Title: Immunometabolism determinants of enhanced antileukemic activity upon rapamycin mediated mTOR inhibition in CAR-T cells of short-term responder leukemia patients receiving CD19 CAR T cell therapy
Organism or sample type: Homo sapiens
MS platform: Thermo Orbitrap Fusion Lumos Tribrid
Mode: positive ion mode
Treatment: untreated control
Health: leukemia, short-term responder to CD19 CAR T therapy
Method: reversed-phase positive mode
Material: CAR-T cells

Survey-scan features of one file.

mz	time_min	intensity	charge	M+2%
299.186	15.15	5.3e5	-	-
277.179	15.15	5.2e5	-	-
627.535	15.15	5.1e5	-	-
393.337	15.15	5.1e5	-	-
377.305	15.15	4.8e5	-	-
395.243	15.15	3.7e5	-	-
351.326	15.16	1.5e6	-	-
336.326	15.16	1.3e6	-	-
391.320	15.16	8.2e5	-	-
333.315	15.16	6.3e5	-	-
439.379	15.16	4.7e5	-	-
440.374	15.17	8.3e5	-	-
778.573	15.17	5.2e5	-	-
468.281	15.17	4.3e5	-	-
177.091	15.17	3.9e5	-	-
309.279	15.18	6.8e5	-	-
379.213	15.18	4.9e5	-	-
415.232	15.18	4.5e5	-	-
522.291	15.18	4.0e5	-	-
167.055	15.19	1.9e6	-	-
225.043	15.19	1.2e6	-	-
363.311	15.19	1.0e6	-	-
319.284	15.19	9.0e5	-	-
508.188	15.19	8.5e5	-	-
784.541	15.19	8.4e5	1	-
549.415	15.19	4.9e5	-	-
541.299	15.19	4.8e5	-	-
446.311	15.19	4.6e5	-	-
224.063	15.20	1.4e6	-	-
225.061	15.20	1.2e6	-	-
485.113	15.20	1.1e6	-	-
437.363	15.20	7.6e5	-	-
151.148	15.20	6.1e5	-	-
508.311	15.20	5.7e5	-	-
425.365	15.20	5.5e5	-	-
757.557	15.20	5.2e5	-	-
122.101	15.21	9.5e5	-	-
542.442	15.21	5.6e5	-	-
169.122	15.21	5.1e5	-	-
197.154	15.21	4.9e5	-	-
452.286	15.21	4.6e5	-	-
279.196	15.21	4.5e5	-	-
667.177	15.22	1.0e6	-	-
736.543	15.22	8.1e5	-	-
669.176	15.22	7.6e5	-	-
181.086	15.22	5.8e5	-	-
480.280	15.22	5.8e5	-	-
362.254	15.22	5.3e5	-	-
770.568	15.23	8.9e5	-	-
668.178	15.23	7.3e5	-	-
707.169	15.23	6.1e5	-	-
730.245	15.24	2.2e6	1	53
608.394	15.24	1.3e6	-	-
666.464	15.24	1.0e6	-	-
651.146	15.24	9.3e5	1	-
104.107	15.24	6.5e5	-	-
244.155	15.24	4.6e5	-	-
265.180	15.24	3.8e5	-	-
685.436	15.25	1.3e6	-	-
349.310	15.25	1.1e6	-	-
707.210	15.25	9.8e5	-	-
551.327	15.25	8.6e5	-	-
161.096	15.25	6.0e5	-	-
359.206	15.25	5.9e5	-	-
495.405	15.25	5.5e5	-	-
467.373	15.25	4.4e5	-	-
812.616	15.25	4.3e5	-	-
423.199	15.25	4.2e5	-	-
582.546	15.25	4.0e5	-	-
384.347	15.26	2.1e6	-	-
746.563	15.26	1.8e6	1	-
402.358	15.26	1.0e6	-	-
328.212	15.26	6.2e5	-	-
485.273	15.26	5.9e5	-	-
363.326	15.26	5.6e5	-	-
467.302	15.26	3.5e5	-	-
352.321	15.27	1.7e6	-	-
367.321	15.27	1.0e6	-	-
790.588	15.27	1.0e6	-	-
497.273	15.27	6.5e5	-	-
382.368	15.27	6.3e5	-	-
405.265	15.27	6.2e5	-	-
377.235	15.27	6.2e5	-	-
416.228	15.27	6.0e5	-	-
289.165	15.27	5.3e5	-	-
335.295	15.27	4.3e5	-	-
674.462	15.28	1.9e6	-	-
682.487	15.28	1.1e6	-	-
564.429	15.28	6.4e5	-	-
302.160	15.28	5.9e5	-	-
426.233	15.28	5.1e5	-	-
484.399	15.28	4.3e5	-	-
470.384	15.29	6.7e5	-	-
366.212	15.29	6.3e5	-	-
353.305	15.29	4.9e5	-	-
347.225	15.29	4.2e5	-	-
171.149	15.29	3.9e5	-	-
531.276	15.30	8.3e5	-	-
412.379	15.30	7.0e5	-	-
179.143	15.30	5.4e5	-	-
